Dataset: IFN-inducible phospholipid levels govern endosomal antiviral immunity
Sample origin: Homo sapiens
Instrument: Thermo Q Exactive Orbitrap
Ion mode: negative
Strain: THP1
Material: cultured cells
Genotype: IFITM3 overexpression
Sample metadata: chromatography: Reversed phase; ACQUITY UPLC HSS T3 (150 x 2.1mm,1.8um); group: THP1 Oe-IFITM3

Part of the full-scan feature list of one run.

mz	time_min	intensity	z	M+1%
1281.0044	0.17	4.3e3	-	-
240.9094	0.17	4.5e3	-	-
193.0871	0.18	5.0e3	-	-
160.0877	0.27	4.7e3	-	-
239.0681	0.27	4.4e3	-	-
209.1187	0.27	4.8e3	-	-
195.1028	0.29	4.3e3	-	-
181.0094	0.30	4.5e3	-	-
160.9765	0.37	8.3e3	-	-
241.0730	0.37	4.3e3	-	-
255.1612	0.39	4.5e3	-	-
153.1029	0.42	3.2e4	-	-
220.9141	0.42	4.5e3	-	-
339.0000	0.47	4.4e3	-	-
251.2026	0.47	5.5e3	-	-
251.1156	0.47	4.3e3	-	-
211.0981	0.51	4.4e3	-	-
366.9951	0.55	4.8e3	-	-
296.1628	0.57	4.9e3	-	-
1380.9957	0.59	4.7e3	-	-
186.1217	0.60	4.6e3	-	-
237.9752	0.61	4.3e3	-	-
161.9351	0.63	5.2e3	-	-
378.9510	0.63	4.5e3	-	-
331.0014	0.64	4.6e3	-	-
176.8951	0.65	4.4e3	-	-
248.0809	0.66	4.7e3	-	-
253.1456	0.67	4.6e3	-	-
153.1029	0.68	2.8e4	1	14
239.1409	0.68	5.9e3	-	-
283.1676	0.69	5.0e3	-	-
188.0105	0.69	4.3e3	-	-
171.1137	0.70	4.9e3	-	-
221.0825	0.70	4.3e3	-	-
153.1029	0.71	3.4e4	1	12
379.9490	0.73	7.0e3	-	-
243.1974	0.73	4.8e3	-	-
222.9616	0.73	4.7e3	-	-
268.9434	0.73	4.6e3	-	-
255.2199	0.73	5.1e3	-	-
233.8680	0.73	4.7e3	-	-
251.1156	0.76	4.3e3	-	-
270.9761	0.80	5.1e3	-	-
235.1347	0.82	5.3e3	-	-
153.1029	0.82	2.7e4	-	-
176.9601	0.82	4.4e3	-	-
206.9447	0.83	4.7e3	-	-
160.9765	0.85	6.8e3	-	-
399.1175	0.86	1.2e4	-	-
579.0296	0.87	6.9e4	1	14
216.8542	0.87	3.2e4	-	-
316.8914	0.87	2.3e4	-	-
200.8590	0.87	2.1e4	-	-
689.0491	0.87	1.6e4	-	-
433.1054	0.87	1.3e4	-	-
240.9094	0.87	7.3e3	-	-
587.0326	0.90	8.8e4	-	-
633.1298	0.90	8.6e4	-	-
333.0299	0.90	8.1e4	2	30
399.0477	0.90	5.0e4	-	-
334.0278	0.90	4.0e4	-	-
435.1209	0.90	3.7e4	-	-
494.0493	0.90	3.3e4	-	-
151.0872	0.90	2.1e4	-	-
671.0602	0.90	2.1e4	-	-
726.0318	0.90	2.1e4	-	-
672.0612	0.90	1.5e4	-	-
649.0960	0.90	1.4e4	-	-
379.0878	0.90	1.0e4	-	-
286.0514	0.92	4.7e4	-	-
261.0737	0.92	4.3e4	-	-
382.5518	0.92	3.7e4	-	-
153.1029	0.92	3.4e4	-	-
535.0391	0.92	3.2e4	-	-
290.9688	0.92	3.2e4	-	-
588.0773	0.92	3.1e4	-	-
641.1577	0.92	2.9e4	-	-
338.0509	0.92	2.3e4	-	-
481.0022	0.94	8.6e4	-	-
302.0459	0.94	2.9e4	-	-
247.0580	0.94	2.0e4	-	-
349.0556	0.97	5.0e4	-	-
710.1260	0.97	4.2e4	-	-
629.1320	0.97	2.9e4	-	-
326.9902	0.99	1.0e5	-	-
387.1188	0.99	1.0e5	-	-
238.9422	0.99	9.5e4	-	-
442.0193	0.99	8.9e4	-	-
230.0077	0.99	8.7e4	-	-
166.9747	0.99	7.8e4	-	-
150.0120	0.99	7.8e4	-	-
482.9627	0.99	6.8e4	-	-
218.0672	0.99	6.7e4	-	-
285.0744	0.99	6.7e4	-	-
303.0845	0.99	6.6e4	-	-
476.0765	0.99	6.5e4	-	-
260.0900	0.99	6.2e4	-	-
388.0664	0.99	5.6e4	-	-
643.1194	0.99	5.4e4	-	-
160.0069	0.99	5.1e4	-	-
273.0392	0.99	4.8e4	-	-
166.0982	0.99	4.2e4	-	-
241.0124	0.99	4.2e4	-	-
240.0520	0.99	4.1e4	-	-
359.0691	0.99	3.9e4	-	-
296.0392	0.99	3.6e4	-	-
151.0507	0.99	3.3e4	-	-
401.0174	0.99	3.1e4	-	-
257.0787	0.99	2.8e4	-	-
217.1093	0.99	2.7e4	-	-
210.0888	1.01	1.0e5	-	-
179.8842	1.01	9.9e4	-	-
211.0016	1.01	8.8e4	-	-
203.0673	1.01	6.9e4	-	-
228.0995	1.01	6.6e4	-	-
242.8603	1.01	6.3e4	-	-
152.0017	1.01	5.1e4	-	-
233.0784	1.01	4.9e4	-	-
153.0664	1.01	3.5e4	-	-
230.5302	1.01	3.5e4	-	-
175.0246	1.01	2.6e4	-	-
588.9071	1.20	9.0e4	-	-
480.9897	1.20	8.6e4	-	-
292.9670	1.20	8.1e4	-	-
516.9117	1.22	9.5e4	-	-
478.9761	1.22	9.2e4	-	-
522.9193	1.22	7.4e4	-	-
328.8812	1.24	9.7e4	-	-
228.0648	1.24	7.9e4	-	-
194.9467	1.24	6.9e4	-	-
358.8709	1.24	6.2e4	-	-
173.1042	1.24	6.1e4	-	-
382.9578	1.24	4.9e4	-	-
464.9602	1.24	4.6e4	-	-
372.9288	1.24	4.1e4	-	-
314.9702	1.24	4.0e4	-	-
270.9016	1.24	3.9e4	-	-
280.9221	1.24	3.8e4	-	-
425.0827	1.24	3.4e4	-	-
154.0618	1.27	7.0e4	-	-
198.9181	1.27	6.8e4	-	-
238.9112	1.27	5.0e4	-	-
232.9663	1.27	4.3e4	-	-
448.0062	1.27	3.2e4	-	-
280.0370	1.27	3.0e4	-	-
300.9543	1.27	2.3e4	-	-
276.9420	1.27	1.7e4	-	-
155.0822	1.27	1.6e4	-	-
197.0934	1.27	1.6e4	-	-
426.0241	1.29	9.8e4	-	-
611.1478	1.29	4.7e4	1	31
176.9359	1.29	4.4e4	-	-
346.0574	1.29	4.0e4	-	-
338.9904	1.29	3.9e4	-	-
505.9907	1.29	1.8e4	-	-
179.0825	1.29	1.4e4	-	-
259.0235	1.29	1.1e4	-	-
160.9352	1.31	7.5e4	-	-
162.8932	1.31	4.0e4	-	-
160.8924	1.31	2.7e4	-	-
156.8945	1.31	2.3e4	-	-
159.8936	1.31	2.3e4	-	-
159.9388	1.31	2.0e4	-	-
164.8953	1.31	1.7e4	-	-
153.0666	1.31	1.6e4	-	-
158.8928	1.31	1.6e4	-	-
161.8937	1.31	1.4e4	-	-
264.9532	1.31	1.4e4	-	-
183.0775	1.31	1.2e4	-	-
169.0617	1.31	9.1e3	-	-
170.1185	1.31	8.4e3	-	-
158.0819	1.31	8.2e3	-	-
172.0978	1.31	8.1e3	-	-
184.0979	1.31	6.9e3	-	-
152.0713	1.31	6.5e3	-	-
171.0774	1.31	5.9e3	-	-
189.0170	1.34	9.9e4	-	-
212.0908	1.34	7.5e4	-	-
192.0490	1.34	5.1e4	-	-
246.0758	1.34	4.7e4	-	-
333.0931	1.34	4.6e4	-	-
198.0749	1.34	4.0e4	-	-
217.0486	1.34	2.9e4	-	-
232.0598	1.34	2.9e4	-	-
289.1031	1.34	2.4e4	-	-
214.1454	1.34	2.3e4	-	-
250.0472	1.34	2.2e4	-	-
181.9917	1.34	2.2e4	-	-
229.1453	1.34	1.6e4	-	-
159.1023	1.34	1.6e4	-	-
173.1181	1.34	1.6e4	-	-
215.1294	1.34	1.6e4	-	-
287.1517	1.34	1.6e4	-	-
301.1674	1.34	1.6e4	-	-
151.0397	1.34	1.5e4	-	-
169.0980	1.34	1.5e4	-	-
241.1203	1.34	1.4e4	-	-
356.1050	1.34	1.3e4	-	-
157.0979	1.34	1.1e4	-	-
182.0935	1.34	1.1e4	-	-
202.1088	1.34	1.0e4	-	-
227.1296	1.34	1.0e4	-	-
219.0076	1.34	9.3e3	-	-
201.9047	1.34	8.8e3	-	-
204.9043	1.34	8.7e3	-	-
186.1136	1.34	8.6e3	-	-
316.9798	1.34	8.4e3	-	-
172.1058	1.34	8.3e3	-	-
168.0664	1.34	8.2e3	-	-
170.0821	1.34	8.1e3	-	-
213.1137	1.34	6.2e3	-	-
247.1209	1.34	5.5e3	-	-
178.9880	1.36	1.4e4	-	-
188.0830	1.36	1.3e4	-	-
185.0822	1.36	1.1e4	-	-
193.0984	1.36	8.7e3	-	-
182.0822	1.36	8.1e3	-	-
154.0982	1.36	8.1e3	-	-
198.1138	1.36	5.7e3	-	-
156.9807	1.36	5.2e3	-	-
579.1748	1.38	7.3e4	1	32
315.1828	1.38	6.1e4	-	-
207.1142	1.38	9.3e3	-	-
354.0629	1.41	7.3e3	-	-
171.1137	1.41	5.2e3	-	-
255.2199	1.41	4.8e3	-	-
228.1612	1.42	4.2e4	-	-
161.9353	1.43	9.7e3	-	-
239.1296	1.43	5.0e3	-	-
160.9747	1.43	4.4e3	-	-
187.1340	1.44	1.3e4	-	-
239.0681	1.44	5.6e3	-	-
522.8782	1.46	4.6e3	-	-
356.8919	1.46	4.7e3	-	-
150.0668	1.47	3.6e4	-	-
168.1028	1.47	7.4e3	-	-
587.3102	1.48	1.2e4	-	-
380.8529	1.48	6.7e3	-	-
241.0729	1.48	6.4e3	-	-
177.1032	1.48	4.7e3	-	-
1265.9829	1.48	4.6e3	-	-
198.0782	1.48	4.4e3	-	-
239.1409	1.48	4.4e3	-	-
289.1685	1.49	4.5e3	-	-
494.8045	1.51	5.7e3	-	-
225.1502	1.52	1.5e4	-	-
242.1770	1.52	1.2e4	-	-
352.8630	1.52	7.3e3	-	-
500.8125	1.52	7.2e3	-	-
374.8449	1.53	4.9e3	-	-
472.8226	1.53	4.8e3	-	-
230.1404	1.54	1.4e4	-	-
400.8558	1.54	5.6e3	-	-
255.2477	1.54	4.5e3	-	-
478.8308	1.55	1.1e4	-	-
178.0621	1.55	7.7e3	-	-
576.8072	1.55	5.1e3	-	-
283.1676	1.55	4.5e3	-	-
253.1456	1.56	6.9e3	-	-
202.0299	1.56	5.3e3	-	-
172.1422	1.56	4.8e3	-	-
207.1393	1.57	5.2e3	-	-
165.0191	1.57	4.6e3	-	-
161.0829	1.58	5.1e3	-	-
598.7893	1.58	4.9e3	-	-
251.1156	1.58	4.5e3	-	-
206.9447	1.58	4.5e3	-	-
456.8492	1.59	1.2e4	-	-
304.9411	1.60	4.4e3	-	-
340.8602	1.61	7.1e3	-	-
191.0198	1.62	5.5e3	-	-
416.8299	1.63	7.6e3	-	-
186.0783	1.63	5.6e3	-	-
156.0563	1.63	4.9e3	-	-
266.1522	1.63	4.7e3	-	-
179.8567	1.63	4.4e3	-	-
174.8608	1.64	1.1e4	-	-
394.8479	1.64	7.9e3	-	-
434.8663	1.64	6.6e3	-	-
193.1096	1.64	6.1e3	-	-
278.8597	1.64	7.0e3	-	-
199.1090	1.64	4.8e3	-	-
314.9069	1.66	1.3e4	-	-
214.9063	1.66	6.2e3	-	-
336.8889	1.67	2.7e4	-	-
178.8589	1.67	1.3e4	-	-
329.1986	1.68	9.8e3	-	-
235.1347	1.68	5.4e3	-	-
255.2200	1.68	5.0e3	-	-
186.1136	1.68	4.7e3	-	-
244.1211	1.68	4.6e3	-	-
180.8559	1.68	4.4e3	-	-
254.9599	1.69	8.6e3	-	-
150.8891	1.69	7.8e3	-	-
336.8796	1.69	7.4e3	-	-
243.1974	1.69	5.0e3	-	-
239.0173	1.69	4.9e3	-	-
241.0729	1.69	4.8e3	-	-
183.0667	1.69	4.5e3	-	-
237.9748	1.69	4.5e3	-	-
225.1502	1.70	1.8e4	-	-
218.9867	1.70	1.6e4	-	-
262.9771	1.70	1.4e4	-	-
213.1248	1.70	5.4e3	-	-
205.1600	1.70	4.5e3	-	-
292.9161	1.70	4.4e3	-	-
263.1525	1.70	7.2e3	-	-
166.0620	1.70	6.6e3	-	-
177.0668	1.70	4.7e3	-	-
192.9588	1.70	4.5e3	-	-
601.3260	1.71	4.8e4	1	38
175.0875	1.71	4.4e3	-	-
256.1212	1.71	4.4e3	-	-
213.9087	1.72	2.0e4	-	-
201.1498	1.72	7.9e3	-	-
160.9764	1.72	5.7e3	-	-
238.9821	1.72	5.4e3	-	-
255.1613	1.72	4.7e3	-	-
151.0396	1.73	1.7e4	-	-
418.8819	1.73	4.8e3	-	-
302.9043	1.74	5.3e3	-	-
299.0838	1.75	7.3e3	-	-
283.1676	1.77	4.4e3	-	-
203.0941	1.79	1.1e4	-	-
281.1079	1.79	5.3e3	-	-
196.8951	1.79	1.5e4	-	-
182.8566	1.80	7.3e3	-	-
355.8506	1.80	4.7e3	-	-
593.1904	1.82	2.5e4	1	33
257.1768	1.82	1.5e4	-	-
236.0969	1.82	8.5e3	-	-
182.8616	1.82	7.5e3	-	-
270.1472	1.82	5.8e3	-	-
653.2114	1.82	5.5e3	-	-
214.8518	1.82	5.4e3	-	-
209.1187	1.82	5.2e3	-	-
228.1248	1.82	4.5e3	-	-
192.9588	1.82	4.4e3	-	-
195.1392	1.82	4.4e3	-	-
370.8268	1.83	4.8e3	-	-
284.1629	1.83	4.4e3	-	-
152.0825	1.84	7.9e3	-	-
178.8842	1.84	6.2e3	-	-
193.0871	1.84	5.7e3	-	-
199.1090	1.84	4.9e3	-	-
380.1765	1.85	2.4e4	-	-
207.1254	1.85	4.9e3	-	-
214.1534	1.85	4.8e3	-	-
209.1550	1.85	2.2e4	-	-
206.8511	1.85	5.8e3	-	-
186.1217	1.85	4.3e3	-	-
253.1456	1.86	2.0e4	-	-
176.8589	1.87	9.1e3	-	-
208.8491	1.87	4.9e3	-	-
274.9054	1.87	4.8e3	-	-
180.8595	1.88	1.9e4	-	-
212.8499	1.88	8.8e3	-	-
273.8474	1.88	4.8e3	-	-
177.8599	1.89	1.5e4	-	-
179.8602	1.89	6.8e3	-	-
257.1517	1.90	7.1e3	-	-
223.1458	1.90	6.4e3	-	-
342.9678	1.90	5.4e3	-	-
271.1927	1.90	5.4e3	-	-
295.2654	1.90	4.6e3	-	-
209.1299	1.91	9.9e3	-	-
238.1205	1.91	5.6e3	-	-
155.0458	1.91	4.9e3	-	-
362.9021	1.91	4.7e3	-	-
296.8873	1.91	4.4e3	-	-
363.9006	1.91	4.4e3	-	-
181.9472	1.93	7.1e3	-	-
437.8541	1.93	4.5e3	-	-
293.2500	1.94	4.7e3	-	-
255.2477	1.97	4.9e3	-	-
224.1047	1.97	4.7e3	-	-
344.9296	1.98	5.8e3	-	-
194.9379	1.99	6.1e3	-	-
343.2142	1.99	4.8e3	-	-
252.1364	1.99	4.7e3	-	-
228.1249	1.99	4.5e3	-	-
199.8928	1.99	4.4e3	-	-
167.1075	2.00	4.3e3	-	-
189.8640	2.01	7.4e3	-	-
210.8491	2.01	6.5e3	-	-
178.9428	2.01	4.6e3	-	-
215.0940	2.01	7.2e3	-	-
246.9485	2.02	4.9e3	-	-
241.0731	2.03	6.0e3	-	-
329.2349	2.03	5.4e3	-	-
201.9057	2.04	5.2e3	-	-
237.1503	2.04	4.8e3	-	-
216.9902	2.04	4.3e3	-	-
345.2409	2.05	7.7e3	-	-
281.2136	2.05	4.4e3	-	-
312.8358	2.05	4.3e3	-	-
157.0615	2.05	6.8e3	-	-
243.1256	2.05	6.5e3	-	-
261.1367	2.05	5.5e3	-	-
166.0871	2.07	1.5e4	-	-
